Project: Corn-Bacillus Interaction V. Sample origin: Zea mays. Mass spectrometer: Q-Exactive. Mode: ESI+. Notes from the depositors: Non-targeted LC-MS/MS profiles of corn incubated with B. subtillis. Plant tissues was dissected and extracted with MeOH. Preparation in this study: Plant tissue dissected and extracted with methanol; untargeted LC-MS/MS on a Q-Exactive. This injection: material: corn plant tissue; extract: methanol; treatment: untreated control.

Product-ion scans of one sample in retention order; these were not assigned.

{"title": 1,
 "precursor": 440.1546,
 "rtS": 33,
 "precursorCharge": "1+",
 "ions": [[120.0808, 999], [166.0863, 749], [121.0842, 101], [167.0898, 100], [131.0492, 32], [149.0599, 31], [103.0540, 28]]}

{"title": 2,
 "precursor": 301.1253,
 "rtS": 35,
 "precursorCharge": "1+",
 "ions": [[301.1252, 999], [202.1074, 300], [162.0784, 83], [145.0495, 79], [102.0925, 40], [100.0768, 33], [123.1182, 29], [86.0974, 24], [172.1105, 22], [140.0714, 19], [116.0715, 10], [139.0408, 10], [85.0655, 9], [84.0816, 9], [85.0294, 8], [203.0554, 8], [203.1127, 8], [156.0125, 8], [99.0448, 6], [156.0784, 6]]}

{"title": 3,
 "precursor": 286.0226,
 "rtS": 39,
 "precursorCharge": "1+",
 "ions": [[263.0071, 999], [244.9967, 724], [219.0177, 409], [173.0122, 273], [201.0069, 243], [186.9913, 200], [155.0016, 162], [205.0020, 128], [237.0281, 100], [264.0107, 92], [130.9819, 84], [175.0279, 81], [182.9963, 79], [226.9859, 76], [246.0000, 75], [158.9968, 59], [281.0175, 50], [191.0228, 45], [168.9807, 43], [250.9668, 39], [157.0171, 38], [164.0343, 36], [248.9917, 33], [220.0210, 33], [230.9807, 31], [268.9772, 31], [88.9911, 31], [196.9929, 30], [224.9872, 28], [140.9857, 26], [161.0123, 24], [174.0156, 22], [286.0226, 22], [208.9717, 22], [116.9661, 22], [177.0072, 22]]}

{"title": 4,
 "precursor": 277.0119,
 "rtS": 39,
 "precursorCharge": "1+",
 "ions": [[230.9813, 999], [186.9914, 976], [158.9966, 919], [205.0019, 624], [248.9916, 373], [233.0236, 321], [140.9858, 316], [177.0070, 268], [212.9705, 184], [210.0074, 165], [153.0185, 159], [81.0336, 135], [277.0133, 119], [244.9918, 117], [182.0125, 115], [168.9810, 94], [187.9974, 85], [139.0027, 82], [253.9973, 80], [122.9753, 79], [259.0024, 67], [231.9858, 66], [228.0180, 66], [201.0003, 61], [90.9484, 58], [183.0619, 53], [230.9603, 51], [201.9593, 48], [160.0020, 44], [206.0085, 43], [235.1727, 42], [263.0025, 42], [139.0409, 39], [272.0123, 38], [226.9803, 38], [234.0299, 37]]}

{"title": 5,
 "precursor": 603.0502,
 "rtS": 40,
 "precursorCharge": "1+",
 "ions": [[263.0072, 999], [244.9967, 692], [219.0178, 682], [201.0070, 486], [415.0184, 404], [173.0122, 149], [175.0279, 139], [186.9913, 129], [237.0281, 120], [155.0016, 84], [371.0286, 81], [416.0216, 79], [226.9862, 79], [264.0106, 77], [205.0020, 75], [246.0003, 65], [157.0172, 64], [433.0288, 64], [182.9962, 62], [220.0211, 47], [397.0078, 46], [281.0174, 41], [327.0392, 39], [161.0121, 36], [202.0106, 33], [401.0033, 31], [88.9911, 29], [313.0216, 28], [168.9811, 28], [357.0121, 27], [339.0028, 25], [382.9923, 24], [158.9970, 22], [230.9810, 22], [353.0171, 20], [193.0376, 20]]}

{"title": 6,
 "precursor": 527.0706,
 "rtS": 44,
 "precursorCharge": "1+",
 "ions": [[219.0178, 999], [237.0284, 846], [263.0069, 541], [389.0399, 364], [201.0066, 342], [244.9966, 339], [287.0111, 245], [173.0143, 154], [390.0493, 98], [305.0207, 75], [186.9929, 72], [177.0088, 64], [220.0243, 63], [98.9760, 62], [116.9875, 61], [288.0138, 56], [246.9448, 54], [331.0364, 51], [255.0197, 49], [222.0522, 48], [120.8818, 47], [170.9983, 44], [214.0881, 40], [83.0808, 37], [142.0421, 36]]}

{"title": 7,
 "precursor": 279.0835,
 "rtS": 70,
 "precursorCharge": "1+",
 "ions": [[101.0598, 999], [200.9194, 449], [149.0235, 430], [228.9137, 387], [218.9322, 300], [85.0294, 299], [238.9912, 288], [256.9125, 247], [274.9225, 217], [83.0498, 217], [219.0605, 204], [84.9604, 164], [256.9985, 140], [190.0892, 109], [120.0818, 105], [80.9487, 92], [133.0301, 87], [135.0453, 84], [246.9272, 80], [255.9179, 75], [237.9122, 67], [234.9642, 65], [251.0378, 54], [145.0520, 53], [218.0847, 53], [213.8332, 50]]}

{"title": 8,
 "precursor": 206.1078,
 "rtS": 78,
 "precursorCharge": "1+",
 "ions": [[148.0474, 999], [206.1078, 384], [147.0441, 352], [149.0496, 172], [84.9598, 75], [166.0499, 53], [143.9968, 29], [120.0525, 27]]}

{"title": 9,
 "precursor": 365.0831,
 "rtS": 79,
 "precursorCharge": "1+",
 "ions": [[185.0421, 999], [90.9775, 217], [203.0343, 190], [205.0477, 87], [347.0972, 85], [247.0566, 74], [323.0662, 69], [169.0873, 66], [203.0549, 64], [329.0561, 48], [328.1187, 47], [186.0459, 46], [229.0662, 44], [304.3596, 41], [315.8920, 41], [123.8713, 38], [101.9669, 37]]}

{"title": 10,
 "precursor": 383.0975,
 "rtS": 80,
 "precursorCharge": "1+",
 "ions": [[323.0871, 999], [383.0960, 928], [185.0421, 822], [204.1020, 569], [221.0457, 373], [324.0909, 251], [338.0920, 160], [147.0455, 101], [323.0515, 63], [205.1078, 52], [138.0562, 47], [186.0468, 42], [261.0896, 36], [118.0870, 30], [100.0645, 28], [222.0477, 27], [379.4123, 26]]}

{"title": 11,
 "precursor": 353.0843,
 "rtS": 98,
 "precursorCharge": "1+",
 "ions": [[191.0316, 999], [191.0705, 473], [230.1400, 389], [192.9931, 339], [353.0888, 180], [308.9036, 128], [193.0863, 118], [272.0916, 85], [231.1447, 60], [148.0880, 51], [193.1456, 51], [185.0431, 50], [192.0369, 48], [192.0732, 38], [318.1026, 38], [124.0883, 31], [256.1359, 30], [85.0296, 26]]}

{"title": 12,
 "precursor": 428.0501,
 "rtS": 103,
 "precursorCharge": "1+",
 "ions": [[240.0179, 999], [298.0228, 430], [322.0231, 377], [280.0124, 355], [258.0284, 251], [340.0343, 247], [222.0075, 197], [224.0234, 195], [264.0174, 150], [241.0212, 141], [282.0289, 137], [84.9600, 90], [242.0344, 89], [267.1245, 83], [299.0272, 66], [210.0105, 56], [281.0199, 52], [182.0149, 48], [252.0219, 47], [239.9952, 45], [236.0267, 43], [323.0321, 42], [228.0211, 41], [194.0151, 39], [341.0428, 36], [177.0570, 34], [212.0258, 31], [265.0242, 30], [259.0343, 25]]}

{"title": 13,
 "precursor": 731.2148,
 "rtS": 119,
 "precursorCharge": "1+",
 "ions": [[178.0499, 999], [196.0605, 276], [194.0448, 206], [166.0500, 183], [179.0533, 104], [150.0550, 102], [212.0554, 86], [197.0638, 31], [195.0482, 21]]}

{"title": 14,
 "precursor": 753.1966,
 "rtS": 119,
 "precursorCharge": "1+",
 "ions": [[380.0954, 999], [381.0987, 189], [185.0421, 106], [218.0423, 75], [396.0906, 62], [231.0472, 47], [382.1004, 22]]}

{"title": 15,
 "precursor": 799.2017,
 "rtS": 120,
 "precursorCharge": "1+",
 "ions": [[426.1006, 999], [185.0420, 869], [231.0475, 473], [427.1039, 200], [203.0525, 185], [191.0552, 155], [396.0901, 154], [186.0454, 65], [209.9850, 41], [232.0509, 39], [218.0424, 34], [266.9816, 32], [397.0936, 31], [409.0985, 30], [246.0370, 30], [428.1071, 29], [291.9897, 26], [169.0471, 26], [166.0497, 25], [495.0839, 25]]}

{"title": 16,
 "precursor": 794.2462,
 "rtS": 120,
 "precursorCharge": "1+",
 "ions": [[224.0553, 999], [196.0603, 609], [242.0658, 542], [194.0447, 195], [166.0499, 178], [225.0591, 128], [212.0552, 118], [181.0368, 103], [243.0690, 65], [197.0638, 60], [153.0545, 46], [137.0471, 32], [85.0284, 31], [195.0487, 20]]}

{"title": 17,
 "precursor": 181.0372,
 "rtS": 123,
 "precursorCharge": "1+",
 "ions": [[181.0370, 999], [166.0135, 740], [113.9637, 309], [131.9742, 146], [146.0168, 109], [137.0115, 100], [163.0390, 93], [159.9692, 77], [167.0173, 64], [141.9586, 61], [95.0126, 53], [166.0500, 42], [165.0374, 38], [137.0472, 29], [121.0646, 27], [140.0702, 27], [138.0549, 26], [111.9685, 25], [80.0134, 24], [90.9478, 22], [152.0708, 22], [97.9915, 22], [123.0805, 22], [162.0549, 22], [142.0338, 19], [98.9754, 18], [124.0395, 18], [151.0264, 18], [139.9821, 17], [145.0281, 17], [116.0019, 17], [140.0468, 17], [116.9859, 15]]}

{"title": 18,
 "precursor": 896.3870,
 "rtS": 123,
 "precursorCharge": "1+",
 "ions": [[493.2807, 999], [494.2838, 395], [265.0902, 102], [251.0702, 90], [98.0975, 61], [155.1196, 59], [214.1943, 56], [493.2151, 51], [495.2932, 45], [100.0768, 44], [229.2046, 41], [322.1490, 41], [84.0812, 34], [169.1348, 26], [348.1277, 25], [265.0627, 21]]}

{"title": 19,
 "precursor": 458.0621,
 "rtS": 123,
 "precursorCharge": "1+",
 "ions": [[254.0334, 999], [294.0281, 823], [272.0441, 806], [312.0386, 645], [270.0281, 499], [288.0388, 163], [98.9754, 141], [292.0127, 135], [295.0313, 133], [226.0385, 130], [237.0285, 117], [310.0234, 116], [84.9599, 110], [252.0178, 108], [273.0513, 103], [255.0369, 102], [282.0282, 101], [162.9919, 100], [313.0411, 86], [144.9808, 85], [116.9873, 81], [328.0352, 81], [219.0179, 80], [158.9968, 74], [271.0323, 70], [265.0222, 68], [128.9871, 65], [177.0096, 59], [208.0316, 57], [240.0217, 56], [276.0224, 53], [254.0083, 52], [352.0401, 47], [236.0262, 42], [258.0312, 41], [300.0421, 39]]}

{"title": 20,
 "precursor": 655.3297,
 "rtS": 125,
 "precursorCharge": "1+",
 "ions": [[265.0856, 999], [655.3366, 436], [462.2396, 417], [155.1181, 348], [84.0818, 295], [223.0636, 260], [198.1632, 259], [98.0975, 199], [147.0458, 194], [463.2491, 182], [448.2337, 181], [619.3237, 175], [535.3005, 166], [266.0923, 153], [184.1463, 91], [153.1038, 89], [119.0499, 88], [517.2873, 83], [493.2876, 80], [265.0599, 76], [112.1133, 71], [120.0589, 66], [637.3276, 60], [177.0569, 58], [209.0847, 55], [408.2358, 54], [419.2008, 48], [609.7437, 46]]}

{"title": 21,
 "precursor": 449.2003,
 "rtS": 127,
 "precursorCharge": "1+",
 "ions": [[287.1461, 999], [288.1494, 171], [449.1995, 142], [215.1255, 133], [209.0812, 36], [205.0861, 25], [119.0492, 21]]}

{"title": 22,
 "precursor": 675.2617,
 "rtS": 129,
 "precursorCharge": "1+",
 "ions": [[349.1259, 999], [350.1295, 206], [166.0500, 57], [515.1559, 52], [349.0862, 44], [349.0666, 37], [234.0109, 26], [235.0110, 24], [262.0063, 22], [351.1378, 22], [246.0114, 22]]}

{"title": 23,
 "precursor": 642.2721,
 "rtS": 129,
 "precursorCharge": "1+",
 "ions": [[209.0810, 999], [181.0858, 490], [149.0598, 388], [210.0883, 156], [121.0649, 99], [193.0869, 98], [85.0293, 70], [182.0926, 68], [177.0573, 68], [93.0708, 55], [140.0694, 50], [97.0287, 39], [371.1388, 27], [145.0512, 27], [127.0396, 22], [150.0646, 21]]}

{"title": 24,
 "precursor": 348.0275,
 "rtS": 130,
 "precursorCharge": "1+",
 "ions": [[209.9848, 999], [255.9901, 445], [239.9958, 430], [181.9899, 412], [265.9745, 345], [237.9796, 258], [221.9850, 223], [307.0006, 203], [212.0013, 187], [212.9854, 159], [151.9794, 157], [283.9846, 110], [325.0119, 109], [210.9875, 103], [225.9796, 100], [285.9898, 95], [164.0343, 84], [230.9953, 75], [200.0006, 72], [95.0493, 70], [128.9634, 70], [243.9786, 67], [90.9486, 61], [169.9903, 58], [227.9968, 57], [256.9921, 53], [268.0128, 53], [222.9565, 51], [240.9986, 51], [266.9783, 46], [230.0134, 46], [113.9650, 46], [183.9907, 45], [182.9930, 45], [123.0440, 42], [308.0034, 42]]}

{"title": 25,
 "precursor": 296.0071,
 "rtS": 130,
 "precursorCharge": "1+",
 "ions": [[84.9598, 999], [256.0194, 510], [296.0074, 265], [102.9714, 206], [200.0299, 205], [135.0439, 152], [274.0297, 117], [277.9971, 111], [120.9808, 86], [232.9284, 64], [246.0353, 62], [250.9389, 59], [121.0298, 57], [240.0219, 52], [201.0373, 49], [268.0130, 43], [237.0282, 43], [257.0233, 42], [254.0276, 37], [241.0052, 36], [139.0407, 36], [215.0255, 33], [198.0373, 31], [258.0321, 31], [95.0500, 31], [138.0568, 31], [255.9943, 29], [219.0213, 29], [166.0520, 29], [279.0045, 25], [81.0345, 24], [222.9943, 23], [85.0292, 22]]}

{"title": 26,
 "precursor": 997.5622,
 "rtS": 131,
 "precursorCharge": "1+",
 "ions": [[493.2807, 999], [494.2843, 349], [265.0855, 160], [505.2808, 100], [155.1178, 69], [229.2021, 61], [464.2548, 54], [251.0746, 48], [98.0966, 34], [506.2861, 33], [495.2975, 31], [493.1795, 31], [214.1944, 28], [476.2626, 27], [450.2460, 26], [100.0767, 25], [322.1484, 24], [119.0505, 22], [120.0584, 21], [266.0936, 21]]}

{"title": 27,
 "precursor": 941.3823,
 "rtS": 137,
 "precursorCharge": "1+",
 "ions": [[515.2623, 999], [516.2647, 376], [449.1127, 167], [478.3582, 42]]}

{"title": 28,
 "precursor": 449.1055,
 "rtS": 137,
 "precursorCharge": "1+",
 "ions": [[449.1052, 999], [192.0392, 320], [279.0475, 86], [209.0809, 77], [193.0462, 57], [205.0859, 55], [418.0870, 48], [167.0707, 44], [119.0492, 40], [419.0930, 36], [177.0571, 35], [177.0167, 34], [179.0709, 33], [191.0732, 30], [151.0775, 25], [149.0618, 24], [135.0456, 22], [181.0885, 21], [161.0615, 21], [192.0803, 17], [147.0453, 15], [339.1286, 9], [175.0766, 9], [187.0775, 9], [185.0841, 8], [180.0793, 8], [85.0291, 7], [93.0343, 7], [105.0343, 7], [280.0538, 7], [210.0885, 7], [191.0575, 7]]}

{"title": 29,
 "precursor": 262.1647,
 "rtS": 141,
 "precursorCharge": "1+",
 "ions": [[84.9599, 999], [102.9703, 238], [120.9809, 105], [85.0285, 64], [166.0500, 61], [178.0528, 45], [209.9883, 42], [174.9716, 34], [97.0292, 30], [234.9915, 20]]}

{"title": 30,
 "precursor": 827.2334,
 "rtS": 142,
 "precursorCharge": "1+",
 "ions": [[409.0980, 999], [379.0875, 394], [185.0421, 343], [410.1029, 315], [231.0474, 310], [246.0372, 285], [440.1163, 272], [169.0472, 271], [157.0472, 187], [113.0209, 174], [96.0182, 160], [128.0445, 141], [186.0497, 140], [97.0261, 133], [230.0424, 130], [95.0104, 129], [141.0522, 129], [125.0210, 128], [127.0366, 115], [158.0552, 96], [380.0915, 92], [266.9823, 78], [260.0527, 76], [114.0289, 73], [441.1198, 58], [277.0547, 58], [218.0414, 52], [156.0393, 50], [168.0393, 49], [83.0104, 46], [411.1061, 46], [139.0365, 45], [203.0528, 42], [200.0316, 34], [247.0409, 34], [224.9720, 30]]}

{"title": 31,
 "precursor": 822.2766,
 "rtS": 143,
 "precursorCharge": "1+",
 "ions": [[196.0605, 999], [224.0555, 386], [166.0499, 334], [256.0814, 246], [181.0369, 138], [225.0619, 112], [197.0638, 105], [194.0449, 99], [226.0711, 70], [153.0546, 66], [137.0471, 35], [257.0846, 35], [167.0534, 31], [447.3468, 29], [238.0708, 28], [164.0342, 25]]}

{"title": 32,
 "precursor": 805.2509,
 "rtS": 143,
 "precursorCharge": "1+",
 "ions": [[166.0499, 999], [196.0604, 659], [194.0448, 229], [224.0554, 166], [181.0369, 94], [226.0710, 88], [167.0534, 88], [197.0638, 71], [225.0626, 66], [153.0546, 55], [256.0814, 50], [137.0472, 49], [195.0507, 47], [123.0439, 41], [447.3463, 35], [138.0551, 30], [122.0600, 29], [95.0491, 25], [110.0599, 21]]}

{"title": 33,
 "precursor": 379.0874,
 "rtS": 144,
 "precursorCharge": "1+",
 "ions": [[169.0472, 999], [97.0261, 535], [141.0522, 531], [113.0210, 512], [95.0104, 492], [157.0473, 450], [96.0183, 428], [127.0366, 373], [125.0210, 369], [379.0883, 201], [128.0446, 187], [83.0105, 185], [114.0290, 128], [139.0368, 118], [111.0418, 94], [107.0115, 93], [155.0315, 87], [216.0267, 87], [158.0547, 81], [151.0368, 81], [110.0340, 79], [156.0394, 78], [79.0156, 76], [186.0495, 76], [185.0449, 71], [170.0531, 68], [168.0398, 63], [111.0056, 61], [200.0322, 56], [218.0413, 47], [201.0406, 43], [203.0555, 42], [126.0301, 42], [112.0143, 41], [123.0433, 41], [98.0349, 40]]}

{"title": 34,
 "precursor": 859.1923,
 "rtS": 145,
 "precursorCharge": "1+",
 "ions": [[219.0178, 999], [237.0280, 841], [265.0227, 676], [441.0581, 667], [247.0128, 606], [294.0281, 385], [84.9607, 281], [98.9753, 266], [304.0137, 242], [268.0126, 224], [128.9860, 194], [201.0073, 189], [395.0546, 187], [146.9984, 184], [177.0097, 178], [162.9935, 172], [161.0141, 171], [158.9989, 169], [413.0709, 165], [189.0095, 164], [286.0276, 161], [363.0677, 155], [116.9874, 154], [269.0238, 152], [184.0073, 150], [170.9989, 138], [293.0223, 137], [205.0050, 133], [110.9768, 127], [322.0299, 123], [312.0434, 120], [396.0663, 117], [442.0685, 116], [251.0131, 116], [143.0034, 112], [472.0859, 109]]}

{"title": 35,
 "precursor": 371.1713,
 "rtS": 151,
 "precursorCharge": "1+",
 "ions": [[209.1148, 999], [371.1684, 513], [211.1339, 326], [209.0796, 270], [211.0947, 236], [185.0448, 147], [210.1181, 130], [227.0199, 86], [124.0884, 83], [210.0849, 32], [167.0718, 30], [209.0071, 29], [326.9731, 28], [147.0453, 25], [203.0552, 24], [308.9615, 24], [89.0603, 23], [175.0767, 22]]}

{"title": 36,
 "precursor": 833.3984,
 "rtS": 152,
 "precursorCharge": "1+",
 "ions": [[147.0441, 999], [177.0546, 423], [833.3962, 385], [204.1024, 357], [112.1133, 197], [129.1387, 157], [275.1753, 145], [203.1209, 125], [148.0474, 104], [98.0975, 66], [119.0504, 55], [84.0813, 37], [145.0298, 35], [155.1195, 32], [178.0599, 28], [100.0764, 22], [276.1817, 21], [713.3583, 20]]}

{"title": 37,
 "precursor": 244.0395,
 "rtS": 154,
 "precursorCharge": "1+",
 "ions": [[198.0073, 999], [179.9966, 268], [216.0178, 164], [199.0137, 72], [197.0148, 57], [121.1026, 51], [123.0821, 49], [86.0970, 37], [221.0250, 34], [167.1081, 25], [215.0259, 23], [152.0035, 21], [84.9603, 21]]}

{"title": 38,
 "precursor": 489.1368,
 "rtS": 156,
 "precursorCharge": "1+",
 "ions": [[489.1367, 999], [232.0707, 239], [166.0503, 181], [140.0682, 176], [279.0470, 132], [233.0809, 82], [459.1333, 35], [177.0565, 28], [127.0403, 18], [131.0873, 17], [120.0148, 15], [154.1373, 14]]}

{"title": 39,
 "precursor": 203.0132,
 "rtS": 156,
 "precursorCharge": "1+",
 "ions": [[139.9822, 999], [150.0313, 994], [147.0440, 571], [141.0260, 492], [84.9598, 392], [162.0072, 212], [127.0300, 146], [190.0524, 139], [163.0002, 113], [138.9873, 66], [159.0382, 59], [116.9676, 55], [145.0661, 41], [161.9973, 39], [146.9639, 38], [99.0448, 37], [128.9521, 36], [116.9870, 33], [120.9815, 32], [198.0083, 32], [163.9418, 32], [85.0292, 30], [102.9713, 30], [157.1667, 30], [143.9983, 29], [158.0623, 28], [119.0191, 27], [87.9997, 26]]}

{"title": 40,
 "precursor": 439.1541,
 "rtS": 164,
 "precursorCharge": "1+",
 "ions": [[277.1404, 999], [232.0742, 220], [278.1489, 185], [192.0423, 167], [279.1594, 146], [85.0294, 75], [109.0290, 66], [157.1239, 64], [427.7484, 48], [192.0262, 47], [163.0407, 46], [89.0610, 42], [82.9467, 36]]}
